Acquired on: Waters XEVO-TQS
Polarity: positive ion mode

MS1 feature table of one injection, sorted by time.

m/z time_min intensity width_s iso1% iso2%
238.873 5.70 3.1e6 20 - -
255.129 5.70 3.1e6 12 - -
234.825 5.72 8.2e6 12 - -
234.762 5.72 7.7e6 9 - -
234.445 5.72 5.1e6 9 - -
109.647 5.72 4.3e6 13 - -
235.268 5.72 4.2e6 9 - -
276.888 5.72 3.8e6 11 - -
215.280 5.72 3.4e6 8 - -
277.141 5.72 2.8e6 7 - -
81.626 5.73 1.1e7 161 - -
81.310 5.73 1.1e7 26 - -
89.407 5.73 1.1e7 12 - -
89.596 5.73 1.0e7 63 - -
235.015 5.73 7.4e6 13 - -
102.310 5.73 5.0e6 16 - -
61.132 5.73 4.2e6 7 - -
234.382 5.73 4.1e6 8 - -
214.584 5.73 4.0e6 11 - -
60.753 5.73 3.8e6 10 - -
277.204 5.73 3.7e6 4 - -
110.217 5.73 3.7e6 8 - -
228.879 5.73 3.0e6 7 - -
254.686 5.73 2.4e6 4 - -
111.355 5.75 6.0e6 7 - -
156.644 5.75 4.9e6 24 - -
276.951 5.75 4.0e6 8 - -
142.982 5.75 3.7e6 7 - -
155.316 5.75 3.6e6 11 - -
138.554 5.77 4.1e6 72 - -
97.566 5.77 4.1e6 15 - -
61.069 5.77 3.9e6 7 - -
159.364 5.77 3.8e6 9 - -
156.708 5.77 3.6e6 7 - -
276.698 5.77 3.2e6 7 - -
59.678 5.77 3.1e6 19 - -
81.120 5.79 1.2e7 15 - -
81.563 5.79 1.0e7 59 - -
89.280 5.79 9.9e6 69 - -
90.419 5.79 8.2e6 90 - -
90.355 5.79 7.9e6 87 - -
172.394 5.79 6.4e6 91 - -
111.988 5.79 4.1e6 33 - -
156.581 5.79 3.9e6 25 - -
60.120 5.79 3.8e6 12 - -
200.921 5.79 3.3e6 44 - -
113.379 5.79 3.2e6 13 - -
90.482 5.81 9.5e6 21 - -
292.891 5.81 8.6e6 9 - -
90.608 5.81 8.4e6 84 - -
293.081 5.81 6.8e6 5 - -
110.533 5.81 6.1e6 38 - -
97.882 5.81 5.2e6 116 - -
200.162 5.81 4.3e6 19 - -
199.909 5.81 4.2e6 137 - -
143.994 5.81 4.1e6 14 - -
250.512 5.81 3.8e6 19 - -
144.120 5.81 3.5e6 26 - -
200.542 5.81 2.9e6 13 - -
315.093 5.82 1.6e7 8 - -
314.840 5.82 1.5e7 8 - -
315.409 5.82 8.1e6 8 - -
292.701 5.82 6.5e6 5 - -
292.954 5.82 5.7e6 7 - -
200.985 5.82 5.0e6 24 - -
292.638 5.82 4.9e6 4 - -
112.114 5.82 4.7e6 19 - -
200.605 5.82 3.7e6 7 - -
200.795 5.82 3.3e6 25 - -
314.903 5.84 1.9e7 8 - -
315.156 5.84 1.6e7 8 - -
314.966 5.84 1.6e7 7 - -
314.776 5.84 1.5e7 8 - -
315.282 5.84 1.5e7 7 - -
315.029 5.84 1.5e7 8 - -
314.713 5.84 1.4e7 9 - -
315.219 5.84 1.4e7 8 - -
314.650 5.84 1.3e7 8 - -
315.346 5.84 1.1e7 9 - -
314.587 5.84 1.0e7 9 - -
314.523 5.84 9.8e6 8 - -
293.144 5.84 6.9e6 7 - -
315.472 5.84 6.6e6 5 - -
292.828 5.84 5.8e6 5 - -
293.017 5.84 5.5e6 5 - -
156.771 5.84 4.2e6 85 - -
315.599 5.84 3.7e6 4 - -
293.397 5.84 3.5e6 5 - -
186.689 5.84 2.9e6 4 - -
56.325 5.86 8.3e6 130 - -
101.867 5.86 6.3e6 63 - -
214.837 5.86 5.3e6 31 - -
143.804 5.86 4.7e6 24 - -
143.930 5.86 4.3e6 31 - -
143.741 5.86 4.1e6 38 - -
97.629 5.86 3.8e6 14 - -
214.647 5.86 3.7e6 22 - -
199.846 5.86 3.6e6 37 - -
256.837 5.86 3.1e6 10 - -
156.834 5.88 5.1e6 57 - -
315.535 5.88 4.3e6 7 - -
154.367 5.88 4.1e6 64 - -
185.045 5.88 3.9e6 19 - -
238.873 5.88 3.4e6 13 - -
109.900 5.90 4.7e6 33 - -
109.964 5.90 4.6e6 55 - -
156.897 5.90 3.9e6 110 - -
186.626 5.90 3.6e6 5 - -
201.174 5.90 3.1e6 14 - -
89.976 5.92 6.2e6 28 - -
101.741 5.92 6.1e6 44 - -
143.614 5.92 4.2e6 25 - -
137.352 5.92 3.5e6 12 - -
256.900 5.92 3.3e6 12 - -
90.988 5.92 3.1e6 12 - -
89.913 5.93 5.1e6 82 - -
59.741 5.93 4.3e6 37 - -
199.973 5.93 4.1e6 78 - -
143.867 5.93 3.5e6 17 - -
111.229 5.95 9.3e6 22 - -
312.879 5.95 5.1e6 7 - -
237.165 5.95 4.3e6 5 - -
101.994 5.97 6.1e6 84 - -
138.997 5.97 5.1e6 36 - -
156.708 5.97 3.6e6 10 - -
112.051 5.97 3.4e6 5 - -
278.722 5.97 2.9e6 12 - -
257.153 5.99 4.8e6 10 - -
167.018 5.99 4.5e6 31 - -
138.744 5.99 4.1e6 49 - -
117.744 5.99 3.6e6 8 - -
250.954 5.99 3.5e6 15 - -
156.518 5.99 3.0e6 11 - -
146.840 5.99 3.0e6 10 - -
272.840 5.99 2.9e6 14 - -
91.367 6.01 4.9e6 17 - -
90.861 6.01 4.3e6 33 - -
209.207 6.01 4.3e6 19 - -
182.515 6.01 4.2e6 21 - -
159.364 6.01 3.7e6 19 - -
117.617 6.01 3.3e6 14 - -
201.048 6.01 3.2e6 5 - -
102.184 6.02 6.1e6 88 - -
109.711 6.02 4.7e6 16 - -
111.355 6.02 4.4e6 23 - -
233.117 6.02 4.0e6 8 - -
102.057 6.04 6.4e6 58 - -
199.719 6.04 4.6e6 105 - -
138.681 6.04 4.6e6 132 - -
142.792 6.04 4.3e6 5 - -
166.638 6.04 3.5e6 35 - -
59.614 6.04 3.2e6 10 - -
101.614 6.06 4.8e6 61 - -
250.828 6.06 3.4e6 17 - -
215.027 6.08 5.1e6 45 - -
208.512 6.08 4.9e6 13 - -
91.178 6.08 4.6e6 22 - -
110.153 6.08 4.3e6 22 - -
114.265 6.08 4.2e6 22 - -
111.608 6.08 4.0e6 15 - -
111.861 6.08 3.8e6 24 - -
250.638 6.08 3.4e6 16 - -
144.057 6.08 3.1e6 13 - -
185.108 6.10 4.1e6 56 - -
200.668 6.10 4.0e6 8 - -
91.557 6.10 3.3e6 21 - -
186.626 6.10 2.8e6 24 - -
146.714 6.10 2.4e6 8 - -
90.039 6.12 7.2e6 84 - -
109.647 6.12 5.3e6 15 - -
91.304 6.12 4.1e6 26 - -
142.982 6.12 3.9e6 15 - -
157.150 6.12 3.6e6 8 - -
109.584 6.12 3.2e6 7 - -
174.102 6.12 3.2e6 7 - -
90.166 6.13 8.1e6 98 - -
90.292 6.13 7.2e6 132 - -
118.250 6.13 4.8e6 10 - -
102.310 6.13 4.0e6 9 - -
166.512 6.13 3.9e6 13 - -
118.060 6.13 3.6e6 16 - -
59.804 6.13 3.3e6 12 - -
186.500 6.13 3.1e6 5 - -
110.659 6.15 7.4e6 93 - -
97.819 6.15 7.0e6 34 - -
109.964 6.15 5.6e6 7 - -
89.849 6.15 4.7e6 21 - -
117.681 6.15 4.4e6 15 - -
110.470 6.15 4.4e6 13 - -
109.774 6.15 4.4e6 7 - -
111.545 6.15 4.0e6 12 - -
143.994 6.15 3.8e6 15 - -
215.090 6.15 3.4e6 14 - -
166.828 6.15 3.1e6 12 - -
184.982 6.17 4.3e6 21 - -
138.491 6.17 3.9e6 11 - -
59.994 6.19 4.5e6 13 - -
130.458 6.19 4.0e6 20 - -
91.241 6.19 4.0e6 38 - -
250.765 6.19 3.6e6 12 - -
91.494 6.21 3.7e6 21 - -
201.111 6.21 3.6e6 9 - -
156.644 6.21 2.9e6 13 - -
111.988 6.23 5.3e6 13 - -
209.144 6.23 4.7e6 17 - -
137.352 6.23 4.4e6 14 - -
81.879 6.23 4.1e6 8 - -
112.114 6.23 3.8e6 12 - -
183.147 6.23 3.4e6 11 - -
97.629 6.23 3.4e6 17 - -
142.918 6.24 5.4e6 11 - -
173.280 6.24 4.8e6 60 - -
59.867 6.24 4.8e6 50 - -
184.539 6.24 4.1e6 11 - -
140.325 6.24 3.9e6 10 - -
184.855 6.24 3.4e6 12 - -
199.656 6.24 3.3e6 21 - -
142.223 6.26 4.7e6 12 - -
60.120 6.26 4.6e6 9 - -
111.798 6.26 4.5e6 34 - -
199.783 6.26 4.2e6 35 - -
138.681 6.26 4.1e6 8 - -
142.602 6.26 3.5e6 17 - -
101.741 6.28 4.9e6 38 - -
215.216 6.28 4.1e6 24 - -
143.741 6.28 4.1e6 5 - -
167.081 6.28 3.8e6 40 - -
60.057 6.28 3.7e6 22 - -
146.650 6.28 3.1e6 10 - -
213.066 6.30 2.7e7 5 - -
213.003 6.30 2.5e7 5 - -
212.813 6.30 2.5e7 5 - -
212.876 6.30 2.5e7 5 - -
213.192 6.30 2.5e7 5 - -
213.129 6.30 2.1e7 5 - -
213.319 6.30 1.7e7 5 - -
212.560 6.30 1.4e7 5 - -
101.678 6.30 5.2e6 103 - -
166.765 6.30 4.5e6 59 - -
214.204 6.30 4.5e6 5 - -
200.858 6.30 4.2e6 16 - -
212.939 6.32 2.6e7 5 - -
212.686 6.32 2.4e7 4 - -
213.256 6.32 2.2e7 5 - -
212.750 6.32 2.2e7 5 - -
213.382 6.32 1.8e7 8 - -
212.623 6.32 1.6e7 8 - -
212.497 6.32 9.3e6 10 - -
270.879 6.32 7.4e6 7 - -
270.689 6.32 6.9e6 4 - -
270.816 6.32 6.4e6 4 - -
268.918 6.32 5.3e6 4 - -
250.954 6.32 4.3e6 13 - -
184.602 6.32 4.3e6 24 - -
269.171 6.32 4.1e6 8 - -
125.461 6.32 4.1e6 7 - -
139.060 6.32 3.5e6 24 - -
59.931 6.32 3.2e6 28 - -
147.030 6.32 2.8e6 7 - -
187.132 6.32 2.8e6 9 - -
270.752 6.33 7.5e6 5 - -
90.798 6.35 5.7e6 103 - -
131.217 6.35 5.2e6 15 - -
139.187 6.35 4.4e6 10 - -
214.774 6.35 4.2e6 36 - -
182.641 6.35 3.9e6 30 - -
182.831 6.37 4.0e6 11 - -
166.575 6.37 3.4e6 21 - -
102.120 6.39 6.1e6 76 - -
109.964 6.39 4.4e6 7 - -
98.009 6.39 3.9e6 8 - -
90.229 6.41 7.8e6 7 - -
109.711 6.41 4.2e6 32 - -
156.581 6.41 3.5e6 17 - -
183.084 6.41 3.5e6 8 - -
113.506 6.41 2.7e6 7 - -
111.735 6.43 4.1e6 26 - -
125.524 6.43 3.9e6 11 - -
250.765 6.43 3.5e6 14 - -
146.587 6.43 3.0e6 14 - -
272.777 6.44 3.8e6 12 - -
273.093 6.44 3.5e6 15 - -
60.184 6.44 3.2e6 15 - -
166.955 6.46 3.9e6 23 - -
91.241 6.46 3.3e6 19 - -
162.843 6.48 7.2e6 12 - -
163.223 6.48 6.2e6 16 - -
163.159 6.48 5.9e6 16 - -
117.870 6.48 3.6e6 14 - -
450.960 6.50 5.2e6 14 - -
156.708 6.50 3.3e6 13 - -
110.090 6.52 3.1e6 9 - -
130.774 6.53 5.0e6 22 - -
130.711 6.53 4.9e6 22 - -
155.253 6.53 4.4e6 22 - -
118.060 6.53 4.1e6 19 - -
200.985 6.53 3.6e6 14 - -
208.701 6.53 3.5e6 17 - -
450.707 6.53 3.4e6 12 - -
208.638 6.53 3.1e6 12 - -
156.455 6.53 3.1e6 4 - -
89.976 6.55 5.4e6 13 - -
450.644 6.55 4.7e6 13 - -
215.090 6.55 4.6e6 24 - -
185.171 6.55 3.9e6 17 - -
450.580 6.55 3.2e6 9 - -
88.964 6.55 3.2e6 9 - -
450.454 6.55 3.0e6 8 - -
162.653 6.57 8.8e6 10 - -
163.033 6.57 6.9e6 11 - -
162.590 6.57 6.4e6 17 - -
162.464 6.57 5.1e6 9 - -
451.086 6.57 4.8e6 9 - -
451.150 6.57 4.4e6 12 - -
450.897 6.57 4.2e6 12 - -
451.213 6.57 4.0e6 9 - -
199.846 6.57 3.9e6 7 - -
118.250 6.57 3.6e6 12 - -
110.153 6.57 3.0e6 10 - -
260.885 6.59 4.1e7 5 - -
260.948 6.59 4.1e7 5 - -
260.632 6.59 4.0e7 5 - -
260.695 6.59 3.9e7 5 - -
260.758 6.59 3.9e7 5 - -
260.822 6.59 3.8e7 5 - -
261.138 6.59 3.8e7 5 - -
261.201 6.59 3.7e7 5 - -
261.075 6.59 3.6e7 5 - -
261.012 6.59 3.6e7 5 - -
260.569 6.59 3.2e7 5 - -
260.505 6.59 3.0e7 5 - -
261.265 6.59 3.0e7 5 - -
261.328 6.59 2.4e7 5 - -
260.442 6.59 1.9e7 5 - -
261.391 6.59 1.8e7 4 - -
261.454 6.59 1.2e7 4 - -
162.717 6.59 1.1e7 11 - -
261.518 6.59 1.0e7 3 - -
163.286 6.59 8.7e6 10 - -
261.771 6.59 7.8e6 10 - -
261.581 6.59 7.7e6 5 - -
162.970 6.59 7.4e6 5 - -
262.024 6.59 7.3e6 5 - -
162.780 6.59 7.2e6 15 - -
261.834 6.59 6.9e6 10 - -
163.096 6.59 6.9e6 15 - -
162.906 6.59 6.7e6 11 - -
261.960 6.59 6.5e6 10 - -
261.644 6.59 5.8e6 8 - -
261.707 6.59 5.0e6 9 - -
450.833 6.59 4.9e6 19 - -
182.957 6.59 4.6e6 14 - -
126.220 6.59 4.3e6 20 - -
262.150 6.59 4.1e6 10 - -
118.123 6.59 3.8e6 21 - -
172.331 6.59 3.6e6 11 - -
209.081 6.59 3.4e6 14 - -
159.301 6.59 3.4e6 13 - -
59.741 6.61 4.0e6 16 - -
111.608 6.63 4.6e6 11 - -
141.400 6.63 3.6e6 25 - -
125.524 6.63 3.4e6 16 - -
450.770 6.63 3.2e6 5 - -
138.744 6.64 3.4e6 13 - -
157.024 6.64 3.3e6 13 - -
278.912 6.64 3.3e6 8 - -
450.517 6.64 2.7e6 10 - -
110.533 6.66 4.8e6 26 - -
111.925 6.66 2.9e6 7 - -
131.027 6.68 5.6e6 12 - -
156.897 6.68 4.1e6 13 - -
59.804 6.68 3.7e6 15 - -
110.027 6.68 3.7e6 7 - -
184.602 6.68 3.0e6 13 - -
102.057 6.70 4.1e6 7 - -
182.831 6.70 3.2e6 13 - -
278.533 6.70 3.2e6 9 - -
138.554 6.70 2.7e6 8 - -
273.030 6.72 3.7e6 20 - -
143.677 6.74 5.1e6 7 - -
130.521 6.74 4.2e6 22 - -
138.301 6.74 3.8e6 11 - -
200.668 6.74 3.7e6 14 - -
201.048 6.74 2.9e6 12 - -
101.931 6.75 4.1e6 12 - -
143.867 6.75 3.8e6 4 - -
282.644 6.75 3.7e6 9 - -
156.834 6.75 3.4e6 11 - -
186.689 6.75 3.0e6 9 - -
200.605 6.75 2.4e6 11 - -
214.963 6.77 4.8e6 13 - -
286.945 6.77 4.5e6 7 - -
184.855 6.77 4.3e6 19 - -
313.195 6.77 4.2e6 7 - -
138.934 6.77 3.8e6 17 - -
200.732 6.77 3.7e6 17 - -
138.997 6.77 2.8e6 5 - -
145.259 6.79 3.9e6 23 - -
89.786 6.79 3.2e6 5 - -
278.722 6.79 3.0e6 16 - -
